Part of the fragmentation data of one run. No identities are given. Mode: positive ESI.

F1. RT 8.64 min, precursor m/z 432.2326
-----
322.9134 = 3
320.9158 = 4
212.9446 = 2
210.9474 = 26
209.9538 = 3
208.9505 = 21
133.0847 = 2
98.9832 = 100
-----

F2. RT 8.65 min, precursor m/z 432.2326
-----
415.2353 = 75
414.1489 = 13
397.3461 = 3
391.6847 = 3
386.3295 = 3
377.1165 = 9
373.9942 = 2
373.2821 = 3
372.4033 = 3
344.0376 = 4
342.9096 = 2
341.9495 = 2
322.8486 = 76
321.8946 = 49
320.8944 = 100
319.9708 = 25
319.0399 = 20
312.2445 = 2
279.1181 = 4
212.9879 = 2
210.9879 = 6
208.9426 = 10
-----

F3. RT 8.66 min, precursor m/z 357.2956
-----
343.1972 = 2
341.0172 = 4
339.8733 = 2
327.8533 = 2
326.8496 = 26
317.8577 = 4
316.8544 = 100
315.1436 = 11
298.8433 = 4
297.1341 = 10
295.1836 = 2
287.0035 = 4
283.3006 = 2
276.8117 = 2
267.9647 = 26
237.9174 = 4
227.9224 = 15
203.0202 = 4
185.0094 = 10
115.0376 = 55
105.0323 = 14
91.0530 = 3
-----

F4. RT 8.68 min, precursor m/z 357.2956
-----
349.0323 = 4
341.0031 = 17
340.1161 = 9
339.1166 = 20
322.1828 = 4
298.1391 = 2
297.1852 = 10
257.2253 = 2
245.1010 = 100
236.9919 = 2
227.1267 = 15
132.9804 = 22
114.9908 = 37
113.1094 = 7
-----

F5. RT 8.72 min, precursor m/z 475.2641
-----
466.4027 = 28
465.7383 = 22
458.2454 = 33
457.2456 = 100
447.9488 = 10
445.1526 = 15
443.2373 = 15
439.5249 = 11
434.3378 = 10
431.2902 = 34
419.3059 = 27
417.0159 = 31
416.0311 = 38
415.1844 = 36
413.0805 = 21
401.2742 = 25
389.9787 = 18
386.2057 = 14
376.1885 = 11
360.9775 = 22
357.2780 = 14
347.1869 = 23
338.3940 = 13
329.1795 = 19
313.2492 = 22
255.2777 = 23
237.1737 = 12
195.1120 = 11
-----

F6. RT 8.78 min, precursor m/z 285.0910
-----
269.8801 = 3
269.0356 = 6
268.1469 = 52
267.2226 = 100
266.1455 = 4
257.2979 = 5
253.0865 = 11
252.1073 = 5
243.1193 = 14
241.0707 = 5
240.2407 = 4
239.2231 = 52
229.0163 = 6
226.9687 = 5
225.1702 = 17
222.9659 = 4
221.1866 = 11
207.1898 = 3
203.1918 = 5
197.0821 = 7
188.9677 = 3
187.1310 = 7
182.0204 = 4
165.9684 = 3
165.1788 = 3
155.0756 = 8
137.0306 = 4
95.0784 = 4
-----

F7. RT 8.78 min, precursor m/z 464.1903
-----
455.7562 = 17
408.0986 = 23
391.0736 = 54
348.0242 = 17
335.0013 = 21
232.9923 = 20
171.1359 = 100
132.0056 = 18
111.1499 = 19
97.8812 = 14
91.0951 = 15
-----

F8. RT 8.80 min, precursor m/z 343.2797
-----
330.9868 = 4
320.9909 = 40
320.8529 = 5
302.9792 = 3
240.2293 = 21
223.0724 = 5
105.0324 = 100
-----

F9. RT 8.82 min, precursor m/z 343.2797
-----
326.2533 = 14
325.1082 = 40
313.2079 = 4
311.2153 = 4
303.0539 = 4
299.0846 = 7
297.2195 = 3
285.1617 = 4
283.1650 = 9
282.2630 = 3
281.2278 = 2
271.2878 = 4
269.0908 = 2
247.0752 = 3
243.1490 = 24
240.2693 = 100
237.2008 = 2
231.1588 = 38
229.2252 = 2
224.2377 = 3
223.0831 = 67
221.0439 = 19
213.0931 = 3
195.1710 = 3
193.1634 = 3
119.0370 = 13
105.0415 = 25
101.0863 = 3
-----

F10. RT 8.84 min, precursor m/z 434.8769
-----
417.3593 = 5
402.3109 = 2
399.1020 = 2
378.0883 = 2
324.8783 = 30
322.9310 = 100
321.8954 = 2
320.9629 = 42
212.9835 = 3
210.9630 = 8
208.9671 = 4
-----

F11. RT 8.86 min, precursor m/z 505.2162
-----
496.7969 = 37
494.1469 = 20
489.0504 = 9
488.3714 = 100
487.1658 = 80
477.1374 = 4
469.6702 = 7
466.5003 = 4
464.3011 = 9
463.1522 = 10
461.3172 = 5
459.3258 = 6
456.3199 = 5
452.9452 = 9
447.3646 = 24
446.3629 = 4
445.1972 = 40
421.0281 = 5
416.3283 = 7
409.4539 = 5
407.1055 = 18
406.1277 = 7
393.2780 = 4
385.2255 = 6
357.1216 = 5
355.2033 = 5
279.1954 = 5
108.0197 = 6
-----

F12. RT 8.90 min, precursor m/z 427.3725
-----
409.2237 = 12
318.8557 = 3
302.2767 = 2
302.2635 = 2
269.2079 = 7
261.7182 = 2
187.1104 = 2
148.9865 = 2
147.0630 = 6
129.0531 = 73
111.0428 = 100
101.0586 = 56
-----

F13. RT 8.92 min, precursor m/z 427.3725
-----
410.2027 = 6
409.1831 = 5
367.0986 = 4
287.2444 = 26
269.1490 = 100
128.9510 = 17
111.0411 = 4
-----

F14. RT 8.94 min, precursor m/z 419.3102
-----
410.7666 = 3
402.3448 = 8
401.1690 = 20
391.7928 = 5
376.1145 = 4
365.2940 = 3
361.2776 = 2
360.3437 = 3
359.1414 = 2
328.1187 = 2
298.0088 = 2
293.1870 = 43
289.1143 = 5
275.0804 = 100
273.2435 = 5
265.1886 = 5
257.1706 = 2
167.0464 = 4
149.0052 = 16
127.0960 = 54
-----

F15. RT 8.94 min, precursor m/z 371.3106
-----
361.9572 = 4
355.0656 = 4
329.0782 = 3
329.0023 = 4
310.9918 = 6
285.0059 = 7
268.9474 = 8
268.2601 = 26
266.9956 = 2
196.0376 = 2
195.0335 = 100
192.8938 = 2
159.0130 = 4
147.0633 = 5
138.9911 = 5
129.0532 = 28
118.9823 = 2
116.9666 = 22
111.0427 = 31
105.0324 = 5
101.0586 = 18
93.0092 = 3
-----

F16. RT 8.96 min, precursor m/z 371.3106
-----
355.1443 = 27
354.1562 = 3
353.1865 = 11
328.9689 = 6
268.2592 = 14
259.1122 = 100
241.0973 = 31
146.9810 = 21
128.9822 = 24
111.0403 = 5
-----

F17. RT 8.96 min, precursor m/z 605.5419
-----
605.5413 = 19
601.4641 = 3
398.1120 = 3
304.7215 = 3
265.2504 = 12
247.2391 = 8
222.8689 = 3
163.1464 = 5
153.1258 = 5
151.8638 = 3
151.1464 = 6
149.1306 = 11
137.1307 = 9
135.1152 = 37
123.1155 = 30
121.0998 = 42
111.1156 = 23
109.1000 = 60
107.0843 = 19
101.0353 = 3
97.1002 = 39
95.0845 = 100
93.0691 = 21
-----

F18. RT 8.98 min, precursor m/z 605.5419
-----
605.5431 = 100
596.3002 = 7
588.0042 = 40
587.0996 = 30
578.1675 = 5
569.3336 = 5
568.2179 = 9
566.5416 = 7
562.3643 = 19
560.3992 = 6
550.6235 = 6
549.4562 = 9
547.2684 = 13
546.1641 = 8
545.1872 = 24
529.4490 = 10
525.0889 = 9
520.4652 = 13
519.2047 = 6
494.3325 = 7
493.1393 = 7
483.3432 = 5
473.2072 = 6
387.0314 = 8
377.0329 = 6
265.3015 = 23
247.2640 = 6
151.0718 = 8
-----

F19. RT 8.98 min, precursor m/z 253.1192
-----
253.1192 = 49
239.9158 = 6
235.2017 = 2
235.1088 = 13
229.9207 = 18
195.0336 = 3
193.0990 = 2
175.0730 = 7
168.9818 = 11
159.0782 = 2
133.0632 = 100
131.0840 = 5
129.0683 = 2
121.0633 = 10
117.0686 = 2
116.9668 = 5
109.1002 = 2
108.9251 = 4
105.0323 = 38
95.0846 = 2
-----

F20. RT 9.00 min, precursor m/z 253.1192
-----
236.2089 = 3
235.1608 = 100
225.1246 = 5
221.1662 = 6
217.2108 = 29
211.0151 = 22
209.1268 = 5
207.1820 = 11
199.1245 = 2
197.1937 = 5
195.0780 = 22
193.0603 = 14
175.0939 = 9
169.0312 = 3
159.1226 = 4
153.1332 = 3
151.0898 = 2
147.1122 = 2
139.0972 = 3
137.1646 = 3
133.0416 = 14
111.1485 = 4
109.1255 = 3
105.1271 = 5
-----

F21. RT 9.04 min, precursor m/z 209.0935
-----
191.8940 = 6
191.1433 = 100
180.9132 = 9
179.1558 = 3
167.9604 = 3
167.1759 = 9
163.1927 = 4
159.1802 = 5
151.1554 = 7
149.1135 = 14
139.1037 = 4
135.1670 = 4
133.0250 = 6
131.0565 = 15
125.9583 = 3
123.1357 = 5
-----

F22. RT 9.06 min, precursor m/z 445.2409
-----
436.9047 = 21
430.8174 = 5
429.1270 = 100
428.1358 = 32
427.1437 = 65
413.0572 = 6
409.3367 = 4
404.8969 = 5
401.1942 = 4
399.2508 = 4
384.9710 = 6
384.0747 = 7
383.3664 = 6
380.9591 = 4
369.0425 = 7
359.9937 = 7
341.0209 = 10
328.1611 = 4
325.1762 = 13
316.1421 = 7
313.3146 = 6
310.0928 = 5
289.1069 = 9
285.1692 = 14
277.9566 = 6
270.0871 = 4
217.1407 = 6
178.1527 = 6
-----

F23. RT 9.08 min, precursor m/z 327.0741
-----
318.6773 = 2
310.3093 = 5
309.2124 = 31
291.1288 = 7
285.2586 = 2
281.0383 = 7
267.1274 = 9
256.1906 = 2
253.2625 = 6
251.0783 = 100
239.1828 = 4
233.1928 = 2
227.1740 = 2
223.0442 = 27
221.2294 = 6
214.9494 = 2
211.1952 = 2
207.0816 = 15
205.1207 = 20
174.9880 = 7
127.1239 = 2
105.0451 = 58
-----

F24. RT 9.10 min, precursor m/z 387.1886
-----
331.1269 = 100
275.0648 = 27
231.0753 = 19
227.0443 = 6
181.0238 = 2
175.0134 = 70
101.0587 = 6
-----

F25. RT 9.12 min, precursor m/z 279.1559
-----
261.2180 = 44
261.1442 = 88
261.0871 = 24
247.1277 = 27
243.2085 = 18
233.2205 = 11
233.1883 = 11
208.2566 = 10
191.0676 = 56
179.0319 = 17
177.1250 = 18
177.0522 = 49
173.1689 = 8
151.1086 = 11
149.0217 = 100
137.0949 = 13
135.1152 = 19
133.0997 = 12
123.1157 = 23
121.1000 = 21
111.0787 = 12
109.0996 = 23
105.0326 = 45
95.0845 = 25
-----

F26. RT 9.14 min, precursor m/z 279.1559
-----
270.0119 = 2
261.2105 = 84
251.1489 = 21
247.2651 = 5
243.2133 = 17
237.1583 = 9
234.9796 = 3
233.0681 = 7
221.1165 = 4
219.1561 = 11
217.2666 = 4
211.0192 = 3
205.0886 = 100
201.2200 = 6
195.1538 = 7
190.9558 = 5
189.1305 = 2
187.0969 = 2
177.1182 = 4
169.0926 = 3
167.0698 = 11
157.1063 = 3
149.0159 = 33
115.0274 = 3
-----

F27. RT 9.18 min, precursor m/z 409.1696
-----
400.0549 = 9
392.1540 = 49
391.2469 = 100
381.8768 = 13
381.1019 = 9
377.0811 = 17
373.2744 = 10
367.9887 = 7
364.3691 = 12
363.3059 = 18
351.2072 = 36
349.1749 = 24
348.4273 = 10
345.7611 = 21
334.3202 = 8
331.3265 = 6
324.7976 = 5
319.1519 = 9
298.1453 = 5
295.0930 = 7
277.1386 = 8
259.0189 = 10
252.2724 = 16
219.1953 = 17
205.2535 = 5
193.2349 = 14
131.0072 = 9
113.0380 = 7
-----

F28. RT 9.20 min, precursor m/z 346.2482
-----
329.2365 = 61
328.2035 = 100
324.1859 = 26
311.2482 = 23
303.8537 = 13
302.9200 = 24
302.0147 = 12
298.9455 = 10
296.3619 = 8
286.1835 = 13
283.3015 = 10
275.9690 = 11
273.1023 = 10
272.2901 = 13
265.2116 = 15
264.0945 = 9
245.9660 = 18
242.1394 = 20
232.1088 = 8
227.2251 = 11
226.2283 = 24
212.1458 = 21
208.0942 = 9
207.1319 = 23
204.1338 = 11
200.1622 = 30
189.1249 = 11
187.1535 = 9
-----

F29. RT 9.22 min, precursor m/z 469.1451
-----
452.2723 = 5
451.2240 = 100
450.4302 = 100
441.8830 = 5
433.1395 = 6
425.3805 = 7
411.1217 = 7
409.1385 = 15
406.4367 = 11
398.3506 = 3
396.9935 = 5
395.0701 = 5
393.2251 = 6
387.1315 = 7
383.8525 = 16
379.2744 = 3
364.1933 = 6
349.1806 = 8
296.3571 = 3
281.2701 = 5
279.0992 = 5
217.1880 = 4
206.9874 = 4
185.0896 = 8
184.1871 = 27
163.1693 = 4
157.0237 = 4
104.1207 = 8
-----

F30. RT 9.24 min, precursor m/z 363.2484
-----
346.2050 = 10
345.1636 = 35
327.2283 = 2
303.1276 = 7
287.0973 = 3
285.0781 = 2
265.1945 = 21
247.0545 = 100
148.9819 = 20
99.0646 = 27
-----

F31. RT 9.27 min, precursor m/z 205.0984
-----
202.0842 = 8
201.0989 = 3
199.0083 = 10
188.0735 = 29
187.1252 = 100
177.0970 = 3
163.9100 = 30
161.1197 = 12
158.9982 = 12
149.0977 = 29
147.0225 = 17
133.0460 = 12
112.1488 = 3
110.9935 = 5
73.0741 = 5
66.8870 = 6
-----

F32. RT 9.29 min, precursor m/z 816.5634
-----
808.2374 = 3
799.4397 = 3
798.5588 = 14
785.8160 = 3
781.5928 = 3
758.4067 = 5
750.7625 = 2
744.4397 = 3
729.7350 = 10
718.5184 = 3
714.3734 = 4
689.5784 = 4
680.1292 = 3
677.7124 = 4
632.2964 = 5
631.5977 = 100
611.4264 = 4
593.4207 = 2
574.1191 = 2
560.3500 = 2
496.2682 = 3
458.2513 = 2
-----

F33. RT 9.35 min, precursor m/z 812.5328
-----
812.5300 = 7
804.5337 = 3
795.3568 = 2
794.3359 = 4
790.5604 = 5
733.2755 = 3
728.5325 = 3
727.4023 = 2
726.1600 = 5
725.5033 = 100
722.4851 = 3
714.5800 = 52
701.3486 = 2
674.5265 = 2
645.6161 = 22
627.5389 = 60
607.0104 = 2
605.5906 = 85
546.4117 = 3
515.5131 = 3
454.3742 = 7
430.4720 = 3
207.8985 = 85
-----

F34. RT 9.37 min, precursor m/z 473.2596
-----
464.3117 = 25
456.2674 = 61
455.1497 = 100
454.5234 = 9
446.0035 = 11
443.2575 = 12
437.0831 = 10
428.6724 = 12
425.2500 = 10
417.4153 = 19
415.1687 = 60
413.1443 = 39
388.9564 = 9
388.1869 = 12
384.2150 = 18
370.1215 = 9
361.0798 = 10
356.2001 = 9
353.2418 = 15
341.3039 = 10
331.0789 = 10
330.1487 = 10
329.1691 = 12
327.0117 = 10
311.0209 = 17
274.1896 = 11
263.0617 = 15
249.2101 = 21
-----

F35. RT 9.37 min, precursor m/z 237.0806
-----
227.9226 = 3
209.0935 = 3
195.0759 = 3
195.0337 = 100
191.0830 = 3
152.9873 = 3
134.9770 = 12
116.9667 = 86
-----

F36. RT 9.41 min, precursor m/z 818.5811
-----
800.3829 = 2
784.2467 = 4
783.3474 = 100
782.4000 = 4
765.5002 = 2
731.5513 = 6
729.4041 = 15
713.7999 = 2
711.3590 = 7
671.4543 = 6
653.2971 = 6
633.5731 = 33
535.1890 = 2
421.2081 = 3
403.1996 = 4
-----

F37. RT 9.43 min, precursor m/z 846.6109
-----
831.6324 = 3
829.6135 = 4
828.5603 = 6
827.5275 = 2
804.2957 = 3
803.0502 = 3
759.5031 = 15
758.0704 = 3
749.1842 = 2
748.5494 = 3
745.6278 = 2
661.6681 = 100
605.5818 = 6
582.2458 = 2
564.3336 = 19
562.3239 = 6
-----

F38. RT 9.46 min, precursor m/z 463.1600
-----
463.1586 = 38
407.0974 = 100
351.0352 = 21
275.0049 = 20
179.0445 = 3
147.1151 = 2
-----

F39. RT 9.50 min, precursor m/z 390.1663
-----
373.0431 = 23
372.0865 = 100
355.1343 = 4
335.0727 = 2
334.1807 = 13
333.2048 = 7
329.2036 = 8
325.1871 = 20
-----

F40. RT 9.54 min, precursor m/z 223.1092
-----
209.0126 = 3
207.1142 = 18
205.8493 = 3
205.0633 = 100
195.1586 = 19
187.2022 = 5
182.0683 = 5
180.2151 = 4
177.0834 = 25
165.2162 = 3
163.1698 = 8
161.0981 = 4
151.0831 = 3
149.1931 = 4
145.0299 = 25
107.0939 = 6
105.1017 = 21
-----

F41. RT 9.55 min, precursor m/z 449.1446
-----
409.7829 = 6
405.2162 = 2
393.1101 = 100
392.1058 = 28
391.1049 = 4
360.8920 = 2
337.0209 = 9
260.9894 = 5
109.0745 = 2
-----

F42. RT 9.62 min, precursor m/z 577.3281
-----
569.4718 = 3
568.7852 = 17
560.9642 = 5
560.1354 = 18
559.2648 = 13
558.3716 = 3
545.0690 = 4
533.2413 = 7
519.3138 = 10
517.9566 = 4
517.1100 = 11
493.1004 = 12
492.4651 = 5
486.9157 = 3
479.1839 = 3
460.3755 = 3
457.0784 = 4
447.4328 = 3
416.3229 = 18
415.2502 = 100
383.1899 = 3
361.2608 = 3
345.0257 = 2
341.1848 = 4
267.2276 = 4
239.2609 = 3
237.1545 = 3
185.0600 = 8
-----

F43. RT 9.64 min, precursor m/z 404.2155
-----
395.6967 = 33
387.1138 = 64
386.3052 = 100
376.4028 = 8
372.3573 = 6
369.1857 = 22
362.9348 = 7
361.0026 = 9
360.0113 = 9
358.3425 = 6
351.1814 = 6
345.9434 = 10
344.0609 = 17
342.1297 = 8
341.3081 = 17
339.0957 = 9
320.2996 = 6
300.1906 = 8
290.1476 = 8
266.1657 = 6
264.1127 = 6
236.0815 = 11
223.0735 = 9
222.0089 = 6
221.1280 = 24
216.1949 = 11
199.1268 = 7
157.1008 = 16
-----

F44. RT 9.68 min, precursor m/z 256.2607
-----
239.1523 = 87
238.1786 = 100
230.8902 = 4
221.0890 = 47
220.1408 = 28
215.8527 = 3
215.0699 = 4
214.1097 = 2
212.1217 = 3
210.2216 = 7
203.0704 = 23
197.1273 = 4
194.9623 = 2
194.0261 = 3
183.0979 = 3
178.0420 = 6
172.1228 = 3
170.9941 = 4
165.2147 = 4
161.1880 = 3
159.0279 = 4
141.1238 = 3
137.0970 = 5
111.0928 = 4
-----

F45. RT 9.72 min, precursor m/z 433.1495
-----
433.1492 = 100
377.0874 = 13
321.0251 = 8
279.1114 = 4
244.9945 = 19
226.9846 = 1
223.0491 = 4
215.1404 = 3
210.9477 = 1
208.9506 = 1
189.1614 = 2
163.0137 = 1
161.1305 = 1
159.0784 = 1
159.0189 = 1
151.0135 = 1
147.1152 = 11
133.0997 = 1
98.9832 = 7
91.0533 = 1
-----

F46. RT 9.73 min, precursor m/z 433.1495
-----
388.2304 = 9
387.2941 = 2
377.0952 = 100
335.1688 = 14
322.9328 = 15
320.9641 = 55
279.0638 = 37
271.1670 = 4
244.9566 = 14
227.0274 = 2
223.0274 = 10
215.0998 = 11
210.9011 = 2
159.0527 = 3
-----

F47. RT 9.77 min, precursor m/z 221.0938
-----
203.1627 = 100
193.1447 = 42
180.0023 = 5
177.1608 = 5
175.1397 = 21
165.1671 = 6
163.0574 = 11
160.9587 = 9
151.0229 = 7
147.1067 = 5
145.1548 = 4
143.0341 = 24
137.0193 = 14
133.0785 = 7
123.1015 = 4
109.1345 = 7
93.1046 = 7
-----

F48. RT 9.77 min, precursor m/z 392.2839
-----
366.6985 = 3
337.0197 = 46
336.0438 = 31
335.0421 = 7
333.1817 = 4
324.2034 = 2
286.3497 = 3
255.0205 = 3
239.0406 = 3
194.1045 = 2
188.8735 = 3
168.0351 = 6
167.0319 = 10
161.0347 = 5
150.0251 = 50
149.0217 = 100
106.8697 = 2
105.0685 = 5
105.0318 = 3
-----

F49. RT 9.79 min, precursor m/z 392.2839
-----
384.1250 = 4
375.1752 = 15
374.1910 = 30
364.0895 = 3
360.4039 = 2
347.2165 = 5
346.4117 = 5
344.0995 = 3
337.0620 = 19
335.9713 = 3
334.9654 = 3
331.9240 = 4
331.1944 = 5
329.1602 = 6
302.1907 = 3
280.0863 = 100
279.1137 = 52
269.8163 = 3
262.1479 = 19
261.0927 = 14
258.2854 = 3
192.9416 = 3
167.9472 = 11
167.0142 = 19
149.9190 = 37
148.9147 = 97
114.1219 = 13
113.0380 = 29
-----

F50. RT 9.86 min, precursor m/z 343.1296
-----
325.1407 = 4
223.0381 = 100
221.0729 = 23
105.0289 = 39
-----

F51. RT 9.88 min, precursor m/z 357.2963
-----
339.2643 = 5
326.8496 = 32
324.9863 = 4
316.8543 = 100
311.1366 = 5
298.8437 = 5
287.0040 = 7
275.1973 = 7
267.9649 = 36
261.1823 = 5
247.1660 = 16
237.9173 = 7
237.0892 = 4
227.9225 = 26
221.1516 = 6
217.0983 = 5
215.1775 = 8
201.1605 = 4
175.1469 = 4
163.1461 = 6
161.1308 = 7
149.1310 = 8
135.1152 = 6
121.0997 = 5
115.0377 = 45
109.0998 = 8
105.0324 = 74
91.0534 = 7
-----

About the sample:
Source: Homo sapiens
Mass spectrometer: LTQ Orbitrap Velos
Preparation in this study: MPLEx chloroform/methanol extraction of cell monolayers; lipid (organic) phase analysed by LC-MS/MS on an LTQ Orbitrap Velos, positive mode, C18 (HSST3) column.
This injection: treatment: pandemic H1N1 influenza virus (Cal04); time: 36 h; extract: MPLEx chloroform/methanol, organic phase (lipids); material: cultured lung cells, lipid extract; method: lipidomics LC-MS/MS, positive mode, C18 column, LTQ Orbitrap Velos; strain: Calu-3
Data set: Human Calu-3 cell lipidome response to H1N1
MassIVE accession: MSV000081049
